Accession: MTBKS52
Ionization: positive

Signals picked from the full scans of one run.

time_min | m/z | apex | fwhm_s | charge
11.91 | 454.379 | 2.5e1 | 3 | -
11.91 | 572.438 | 1.2e1 | 4 | -
11.92 | 445.322 | 3.9e1 | 9 | -
11.92 | 184.991 | 3.1e1 | 4 | -
11.93 | 128.956 | 1.9e1 | 8 | -
11.93 | 467.353 | 1.2e1 | 5 | -
11.94 | 291.260 | 2.1e1 | 4 | -
11.94 | 102.094 | 1.1e1 | 5 | -
11.94 | 367.341 | 1.0e1 | 4 | -
11.94 | 101.515 | 7.1e0 | 3 | -
11.94 | 597.305 | 6.1e0 | 2 | -
11.95 | 113.017 | 1.8e1 | 4 | -
11.95 | 112.522 | 1.8e1 | 3 | -
11.95 | 533.363 | 6.1e0 | 3 | -
11.96 | 184.985 | 3.5e1 | 7 | -
11.96 | 402.301 | 2.6e1 | 5 | -
11.97 | 396.344 | 4.1e1 | 6 | -
11.97 | 111.523 | 2.9e1 | 18 | -
11.97 | 115.968 | 2.6e1 | 15 | -
11.97 | 145.964 | 2.0e1 | 4 | -
11.97 | 394.360 | 7.1e0 | 5 | -
11.97 | 366.326 | 3.8e1 | 5 | -
11.97 | 528.407 | 2.5e1 | 4 | -
11.97 | 423.332 | 2.4e1 | 6 | -
11.98 | 396.335 | 3.6e1 | 10 | -
11.98 | 223.990 | 1.2e1 | 5 | -
11.98 | 201.017 | 9.1e0 | 4 | -
11.99 | 128.953 | 2.4e1 | 8 | -
12.00 | 425.371 | 1.0e1 | 5 | -
12.00 | 580.293 | 7.1e0 | 4 | -
12.02 | 410.358 | 3.7e1 | 4 | -
12.02 | 158.965 | 3.5e1 | 15 | -
12.02 | 528.420 | 1.9e1 | 9 | -
12.02 | 101.967 | 5.1e0 | 5 | -
12.03 | 484.388 | 2.9e1 | 5 | -
12.03 | 110.023 | 2.6e1 | 4 | -
12.03 | 277.190 | 1.4e1 | 3 | -
12.03 | 350.312 | 7.1e0 | 4 | -
12.04 | 100.958 | 5.1e0 | 7 | -
12.04 | 286.896 | 4.3e0 | 4 | -
12.04 | 124.965 | 4.1e0 | 2 | -
12.04 | 317.256 | 4.1e0 | 3 | -
12.06 | 579.294 | 1.6e1 | 3 | -
12.06 | 101.079 | 1.1e1 | 4 | -
12.06 | 275.629 | 6.1e0 | 4 | -
12.07 | 165.992 | 1.3e1 | 3 | -
12.07 | 130.972 | 9.3e0 | 3 | -
12.07 | 620.462 | 4.1e0 | 2 | -
12.08 | 113.965 | 3.6e1 | 5 | -
12.08 | 396.343 | 2.7e1 | 6 | -
12.08 | 371.282 | 2.3e1 | 3 | -
12.08 | 454.385 | 2.3e1 | 3 | -
12.08 | 111.985 | 8.7e0 | 4 | -
12.08 | 576.432 | 6.1e0 | 4 | -
12.08 | 130.005 | 4.1e0 | 7 | -
12.08 | 158.968 | 3.5e1 | 8 | -
12.08 | 182.192 | 4.1e0 | 5 | -
12.09 | 184.989 | 3.2e1 | 5 | -
12.09 | 144.991 | 1.2e1 | 4 | -
12.10 | 243.883 | 1.4e1 | 4 | -
12.10 | 117.966 | 1.2e1 | 10 | -
12.10 | 485.405 | 9.1e0 | 3 | -
12.10 | 142.963 | 7.1e0 | 7 | -
12.11 | 410.350 | 3.3e1 | 5 | -
12.11 | 128.957 | 1.5e1 | 4 | -
12.11 | 159.977 | 1.0e1 | 4 | -
12.12 | 336.308 | 2.6e1 | 4 | -
12.12 | 140.997 | 2.4e1 | 4 | -
12.12 | 423.342 | 1.6e1 | 5 | -
12.12 | 111.979 | 1.1e1 | 7 | -
12.12 | 142.987 | 1.0e1 | 5 | -
12.12 | 322.299 | 1.0e1 | 9 | -
12.13 | 154.975 | 1.5e1 | 3 | -
12.13 | 125.980 | 8.1e0 | 4 | -
12.13 | 532.399 | 7.3e0 | 4 | -
12.13 | 114.080 | 4.1e0 | 5 | -
12.13 | 410.361 | 2.7e1 | 6 | -
12.13 | 108.020 | 4.1e0 | 6 | -
12.14 | 523.375 | 1.4e1 | 5 | -
12.14 | 468.389 | 1.2e1 | 3 | -
12.14 | 155.010 | 1.1e1 | 5 | -
12.14 | 114.017 | 7.7e0 | 5 | -
12.16 | 445.326 | 3.1e1 | 6 | -
12.16 | 291.257 | 1.3e1 | 4 | -
12.16 | 460.338 | 8.1e0 | 4 | -
12.16 | 397.337 | 8.0e0 | 5 | -
12.17 | 349.299 | 1.5e1 | 3 | -
12.17 | 101.510 | 7.1e0 | 4 | -
12.17 | 110.959 | 6.8e0 | 4 | -
12.18 | 113.968 | 3.7e1 | 6 | -
12.18 | 440.370 | 3.2e1 | 4 | -
12.18 | 313.242 | 1.8e1 | 6 | -
12.18 | 130.008 | 5.1e0 | 5 | -
12.18 | 240.102 | 4.1e0 | 4 | -
12.19 | 410.350 | 2.9e1 | 5 | -
12.19 | 128.953 | 1.7e1 | 6 | -
12.19 | 167.980 | 4.1e0 | 4 | -
12.19 | 480.309 | 4.1e0 | 3 | -
12.19 | 396.338 | 2.8e1 | 4 | -
12.19 | 394.359 | 1.3e1 | 8 | -
12.20 | 380.340 | 3.5e1 | 4 | -
12.20 | 101.069 | 1.2e1 | 12 | -
12.20 | 126.969 | 7.1e0 | 5 | -
12.21 | 110.522 | 6.1e0 | 5 | -
12.21 | 166.985 | 4.3e0 | 5 | -
12.22 | 241.892 | 1.8e1 | 7 | -
12.22 | 158.000 | 8.1e0 | 4 | -
12.23 | 523.370 | 1.2e1 | 5 | -
12.23 | 125.966 | 1.1e1 | 7 | -
12.23 | 130.964 | 1.1e1 | 4 | -
12.23 | 101.504 | 6.1e0 | 6 | -
12.23 | 102.510 | 5.7e0 | 5 | -
12.23 | 205.194 | 5.1e0 | 3 | -
12.23 | 283.224 | 5.1e0 | 2 | -
12.24 | 102.092 | 1.2e1 | 12 | -
12.24 | 149.953 | 5.1e0 | 6 | -
12.24 | 146.972 | 4.1e0 | 4 | -
12.24 | 178.988 | 8.1e0 | 4 | -
12.25 | 156.994 | 1.1e1 | 4 | -
12.26 | 158.967 | 3.5e1 | 11 | -
12.26 | 314.922 | 4.1e0 | 4 | -
12.27 | 184.990 | 3.6e1 | 6 | -
12.27 | 100.017 | 1.5e1 | 4 | -
12.27 | 349.299 | 1.4e1 | 6 | -
12.27 | 223.994 | 1.1e1 | 6 | -
12.27 | 201.009 | 9.1e0 | 6 | -
12.27 | 242.889 | 4.1e0 | 4 | -
12.28 | 336.337 | 4.1e0 | 5 | -
12.28 | 172.958 | 3.2e0 | 4 | -
12.29 | 145.958 | 1.8e1 | 4 | -
12.29 | 101.011 | 9.9e0 | 4 | -
12.30 | 241.885 | 2.3e1 | 3 | -
12.30 | 165.993 | 2.0e1 | 3 | -
12.30 | 393.321 | 6.1e0 | 4 | -
12.31 | 142.990 | 1.2e1 | 8 | -
12.31 | 114.018 | 5.6e0 | 5 | -
12.32 | 113.967 | 4.2e1 | 21 | -
12.32 | 415.321 | 1.1e1 | 4 | -
12.33 | 140.994 | 2.2e1 | 9 | -
12.33 | 156.998 | 1.4e1 | 5 | -
12.34 | 137.970 | 1.1e1 | 5 | -
12.35 | 523.361 | 1.7e1 | 5 | -
12.36 | 143.966 | 3.5e1 | 25 | -
12.37 | 117.966 | 1.6e1 | 6 | -
12.37 | 147.955 | 6.1e0 | 6 | -
12.38 | 145.956 | 1.6e1 | 5 | -
12.38 | 182.195 | 7.1e0 | 3 | -
12.38 | 138.976 | 5.4e0 | 4 | -
12.38 | 110.519 | 4.1e0 | 12 | -
12.39 | 243.892 | 2.2e1 | 10 | -
12.39 | 480.310 | 8.2e0 | 5 | -
12.40 | 111.523 | 3.9e1 | 18 | -
12.40 | 110.020 | 3.5e1 | 24 | -
12.40 | 115.971 | 2.7e1 | 5 | 1
12.40 | 101.513 | 1.2e1 | 5 | -
12.40 | 107.071 | 8.1e0 | 3 | -
12.40 | 166.997 | 7.1e0 | 3 | -
12.41 | 241.894 | 1.9e1 | 6 | -
12.41 | 124.970 | 7.1e0 | 3 | -
12.42 | 523.369 | 1.9e1 | 9 | -
12.43 | 128.956 | 1.7e1 | 4 | -
12.43 | 102.508 | 4.1e0 | 9 | -
12.44 | 182.973 | 2.7e1 | 4 | -
12.44 | 140.998 | 2.7e1 | 6 | -
12.45 | 101.076 | 1.3e1 | 7 | -
12.45 | 301.149 | 8.0e0 | 3 | -
12.45 | 146.980 | 5.1e0 | 4 | -
12.46 | 100.013 | 1.7e1 | 13 | -
12.46 | 391.278 | 5.1e0 | 4 | -
12.46 | 178.998 | 6.1e0 | 5 | -
12.46 | 145.003 | 5.1e0 | 4 | -
12.46 | 108.970 | 4.3e0 | 8 | -
12.47 | 512.421 | 1.6e1 | 3 | -
12.47 | 110.519 | 4.1e0 | 12 | -
12.48 | 125.966 | 7.1e0 | 10 | -
12.48 | 102.129 | 5.5e0 | 7 | -
12.50 | 556.434 | 1.1e1 | 6 | -
12.50 | 100.957 | 6.3e0 | 4 | -
12.50 | 130.007 | 4.1e0 | 5 | -
12.50 | 513.425 | 4.1e0 | 3 | -
12.51 | 112.965 | 1.2e1 | 2 | -
12.51 | 138.979 | 9.3e0 | 4 | -
12.51 | 331.205 | 4.1e0 | 4 | -
12.52 | 102.508 | 4.1e0 | 9 | -
12.52 | 111.523 | 3.9e1 | 11 | -
12.52 | 184.987 | 3.8e1 | 3 | 1
12.52 | 101.015 | 6.1e0 | 4 | -
12.52 | 451.360 | 5.8e0 | 4 | -
12.52 | 142.963 | 5.1e0 | 3 | -
12.52 | 289.921 | 4.1e0 | 5 | -
12.53 | 433.232 | 6.1e0 | 4 | -
12.53 | 174.959 | 4.1e0 | 5 | -
12.54 | 182.966 | 2.3e1 | 6 | -
12.54 | 101.508 | 8.1e0 | 6 | -
12.56 | 125.970 | 1.4e1 | 8 | -
12.57 | 115.966 | 2.5e1 | 7 | -
12.57 | 223.992 | 1.4e1 | 2 | -
12.57 | 600.457 | 5.1e0 | 7 | -
12.57 | 149.029 | 2.2e1 | 8 | -
12.57 | 517.381 | 8.1e0 | 3 | -
12.58 | 512.419 | 2.0e1 | 4 | -
12.59 | 149.025 | 2.7e1 | 12 | -
12.59 | 113.018 | 2.4e1 | 29 | -
12.59 | 468.388 | 1.6e1 | 4 | -
12.59 | 100.012 | 1.1e1 | 4 | -
12.59 | 142.995 | 1.1e1 | 8 | -
12.59 | 108.961 | 7.1e0 | 4 | -
12.59 | 102.032 | 5.1e0 | 6 | -
12.60 | 130.971 | 1.6e1 | 4 | -
12.60 | 154.970 | 1.6e1 | 6 | -
12.60 | 102.093 | 1.3e1 | 3 | -
12.60 | 276.065 | 4.1e0 | 3 | -
12.61 | 143.962 | 3.9e1 | 4 | -
12.61 | 284.908 | 1.0e1 | 4 | -
12.61 | 161.977 | 6.1e0 | 6 | -
12.62 | 100.016 | 1.6e1 | 4 | -
12.62 | 600.457 | 5.1e0 | 7 | -
12.63 | 101.072 | 1.4e1 | 7 | -
12.63 | 114.972 | 6.1e0 | 4 | -
12.63 | 473.351 | 2.1e1 | 9 | -
12.63 | 112.971 | 6.1e0 | 3 | -
12.64 | 522.362 | 3.1e1 | 5 | -
12.64 | 201.014 | 1.0e1 | 6 | -
12.65 | 335.263 | 6.1e0 | 6 | -
12.66 | 102.127 | 6.1e0 | 4 | -
12.66 | 166.982 | 4.1e0 | 3 | -
12.68 | 100.011 | 1.2e1 | 4 | -
12.69 | 113.017 | 2.4e1 | 5 | -
12.69 | 114.015 | 7.1e0 | 9 | -
12.69 | 101.979 | 4.1e0 | 3 | -
12.70 | 149.025 | 1.9e1 | 7 | -
12.70 | 185.986 | 8.1e0 | 6 | -
12.72 | 113.966 | 3.5e1 | 8 | -
12.72 | 241.888 | 1.8e1 | 3 | -
12.72 | 101.510 | 1.0e1 | 7 | -
12.72 | 102.035 | 4.1e0 | 4 | -
12.72 | 102.512 | 4.1e0 | 4 | -
12.73 | 137.972 | 1.4e1 | 5 | -
12.73 | 451.376 | 8.1e0 | 4 | -
12.73 | 176.954 | 5.1e0 | 4 | -
12.73 | 114.975 | 4.1e0 | 4 | -
12.74 | 337.281 | 3.5e1 | 10 | -
12.74 | 110.520 | 4.1e0 | 5 | -
12.74 | 110.021 | 2.9e1 | 41 | -
12.74 | 112.521 | 2.6e1 | 19 | -
12.74 | 182.190 | 4.3e0 | 5 | -
12.75 | 429.319 | 3.1e1 | 5 | -
12.75 | 187.984 | 6.1e0 | 3 | -
12.75 | 565.206 | 6.0e0 | 7 | -
12.75 | 102.131 | 5.1e0 | 3 | -
12.75 | 168.002 | 5.1e0 | 6 | -
12.77 | 165.997 | 1.3e1 | 3 | -
12.77 | 509.286 | 1.1e1 | 11 | -
12.78 | 130.971 | 1.1e1 | 5 | -
12.78 | 438.386 | 9.1e0 | 5 | -
12.78 | 171.151 | 7.1e0 | 4 | -
12.79 | 286.916 | 7.1e0 | 3 | -
12.79 | 102.032 | 5.1e0 | 7 | -
12.79 | 531.289 | 5.1e0 | 4 | -
12.79 | 115.970 | 3.0e1 | 23 | -
12.79 | 117.964 | 1.4e1 | 11 | -
12.80 | 407.345 | 1.2e1 | 13 | -
12.80 | 101.513 | 9.1e0 | 4 | -
12.80 | 159.972 | 6.6e0 | 9 | -
12.81 | 113.970 | 3.7e1 | 10 | -
12.81 | 182.976 | 3.5e1 | 6 | -
12.81 | 101.011 | 9.1e0 | 5 | -
12.81 | 295.895 | 5.1e0 | 4 | -
12.81 | 107.075 | 3.7e0 | 5 | -
12.82 | 140.998 | 2.8e1 | 5 | -
12.82 | 241.887 | 2.2e1 | 5 | -
12.82 | 169.984 | 5.1e0 | 3 | -
12.83 | 338.283 | 1.2e1 | 4 | -
12.83 | 101.008 | 8.0e0 | 10 | -
12.84 | 165.989 | 2.1e1 | 5 | -
12.85 | 137.967 | 1.3e1 | 7 | -
12.85 | 491.277 | 7.1e0 | 7 | -
12.85 | 363.308 | 1.5e1 | 4 | -
12.85 | 114.017 | 8.1e0 | 3 | -
12.85 | 109.026 | 4.1e0 | 3 | -
12.86 | 201.008 | 9.2e0 | 4 | -
12.87 | 130.964 | 1.0e1 | 3 | -
12.88 | 158.964 | 1.9e1 | 3 | -
12.89 | 184.987 | 4.1e1 | 6 | -
12.89 | 147.960 | 9.1e0 | 5 | -
12.89 | 213.900 | 8.1e0 | 5 | -
12.89 | 102.133 | 7.1e0 | 4 | -
12.89 | 169.980 | 6.1e0 | 5 | -
12.90 | 111.520 | 3.8e1 | 8 | -
12.90 | 128.954 | 9.1e0 | 4 | -
12.90 | 512.410 | 7.1e0 | 3 | -
12.90 | 112.106 | 3.2e0 | 5 | -
12.90 | 117.971 | 1.0e1 | 3 | -
12.90 | 110.525 | 5.1e0 | 3 | -
12.91 | 113.966 | 2.9e1 | 7 | -
12.93 | 125.966 | 1.3e1 | 7 | -
12.93 | 101.511 | 1.1e1 | 3 | -
12.94 | 223.990 | 2.3e1 | 6 | -
12.96 | 154.975 | 2.0e1 | 4 | -
12.96 | 245.895 | 9.1e0 | 2 | -
12.96 | 124.962 | 7.1e0 | 4 | -
12.96 | 108.966 | 6.1e0 | 4 | -
12.96 | 113.516 | 5.1e0 | 3 | -
12.96 | 391.278 | 4.1e0 | 3 | -
12.97 | 140.999 | 3.1e1 | 11 | -
12.97 | 101.074 | 1.6e1 | 9 | -
12.97 | 137.973 | 1.5e1 | 5 | -
12.97 | 130.972 | 8.1e0 | 3 | -
12.97 | 102.127 | 8.1e0 | 5 | -
12.98 | 156.997 | 1.3e1 | 4 | -
12.98 | 101.012 | 1.1e1 | 12 | -
12.98 | 102.509 | 7.1e0 | 4 | -
12.99 | 223.995 | 2.1e1 | 4 | -
12.99 | 100.015 | 1.8e1 | 12 | -
12.99 | 138.973 | 9.4e0 | 7 | -
12.99 | 256.922 | 9.1e0 | 6 | -
12.99 | 339.160 | 5.1e0 | 5 | -
12.99 | 107.076 | 5.1e0 | 8 | -
13.00 | 145.957 | 1.7e1 | 8 | -
13.00 | 117.960 | 1.4e1 | 9 | -
13.01 | 510.298 | 8.1e0 | 6 | -
13.01 | 268.880 | 4.1e0 | 5 | -
13.02 | 571.469 | 5.1e0 | 4 | -
13.03 | 101.511 | 1.4e1 | 6 | -
13.03 | 509.293 | 1.1e1 | 5 | -
13.03 | 149.027 | 8.1e0 | 5 | -
13.03 | 639.173 | 4.1e0 | 4 | -
13.04 | 407.327 | 8.1e0 | 5 | -
13.04 | 491.279 | 5.1e0 | 4 | -
13.04 | 183.954 | 5.1e0 | 4 | -
13.05 | 154.971 | 2.2e1 | 5 | -
13.06 | 115.968 | 2.9e1 | 21 | -
13.06 | 140.995 | 2.7e1 | 4 | -
13.06 | 313.908 | 6.6e0 | 4 | -
13.06 | 180.979 | 5.1e0 | 4 | -
13.06 | 337.279 | 4.2e1 | 5 | -
13.07 | 223.991 | 1.9e1 | 4 | -
13.08 | 101.507 | 1.3e1 | 6 | -
13.09 | 140.998 | 2.9e1 | 9 | -
13.09 | 126.970 | 7.1e0 | 4 | -
13.09 | 509.298 | 6.1e0 | 5 | -
13.09 | 147.953 | 4.1e0 | 5 | -
13.10 | 156.994 | 1.2e1 | 5 | -
13.11 | 112.518 | 3.0e1 | 5 | -
13.11 | 223.997 | 1.9e1 | 5 | -
13.12 | 360.827 | 4.1e0 | 3 | -
13.12 | 286.909 | 5.1e0 | 4 | -
13.13 | 130.968 | 1.0e1 | 8 | -
13.14 | 158.964 | 2.0e1 | 15 | -
13.15 | 145.958 | 1.6e1 | 5 | -
13.15 | 142.994 | 1.2e1 | 4 | -
13.15 | 575.417 | 7.6e0 | 4 | -
13.16 | 186.986 | 2.5e1 | 6 | -
13.17 | 111.981 | 9.1e0 | 4 | -
13.18 | 435.240 | 6.1e0 | 5 | -
13.19 | 138.973 | 7.1e0 | 4 | -
13.20 | 182.962 | 2.4e1 | 5 | -
13.20 | 112.966 | 5.5e0 | 7 | -
13.20 | 608.615 | 5.1e0 | 5 | -
13.21 | 241.890 | 2.3e1 | 8 | -
13.21 | 102.094 | 8.1e0 | 9 | -
13.22 | 149.027 | 7.1e0 | 6 | -
13.23 | 243.891 | 2.8e1 | 5 | -
13.23 | 165.989 | 2.2e1 | 6 | -
13.23 | 125.968 | 1.1e1 | 3 | -
13.23 | 140.958 | 9.9e0 | 4 | -
13.24 | 112.960 | 6.1e0 | 7 | -
13.24 | 203.004 | 5.1e0 | 6 | -
13.25 | 482.406 | 1.0e1 | 5 | -
13.25 | 391.279 | 4.1e0 | 4 | -
13.26 | 108.024 | 8.1e0 | 5 | -
13.27 | 483.265 | 9.1e0 | 3 | -
13.28 | 115.968 | 3.0e1 | 11 | -
13.28 | 113.968 | 2.8e1 | 20 | -
13.28 | 101.015 | 8.3e0 | 8 | -
13.28 | 125.968 | 6.8e0 | 3 | -
13.28 | 158.004 | 5.1e0 | 5 | -
13.28 | 102.126 | 6.7e0 | 3 | -
13.28 | 161.975 | 6.7e0 | 7 | -
13.28 | 457.218 | 4.1e0 | 4 | -
13.29 | 465.263 | 2.9e1 | 5 | -
13.29 | 167.987 | 5.1e0 | 6 | -
13.29 | 422.384 | 4.1e0 | 4 | -
13.30 | 108.958 | 6.1e0 | 2 | -
13.30 | 715.224 | 3.3e0 | 3 | -
13.31 | 570.465 | 1.0e1 | 3 | -
13.32 | 142.993 | 1.5e1 | 7 | -
13.33 | 505.263 | 2.3e1 | 5 | -
13.33 | 156.992 | 8.8e0 | 3 | -
13.34 | 165.989 | 1.4e1 | 5 | -
13.34 | 144.994 | 9.6e0 | 3 | -
13.34 | 271.105 | 8.0e0 | 6 | -
13.34 | 112.967 | 6.1e0 | 3 | -
13.34 | 436.244 | 4.1e0 | 3 | -
13.34 | 154.970 | 1.8e1 | 5 | -
13.34 | 117.959 | 1.0e1 | 7 | -
13.34 | 126.978 | 5.1e0 | 4 | -
13.34 | 113.111 | 4.1e0 | 4 | -
13.35 | 313.907 | 1.1e1 | 3 | -
13.35 | 304.967 | 7.1e0 | 4 | -
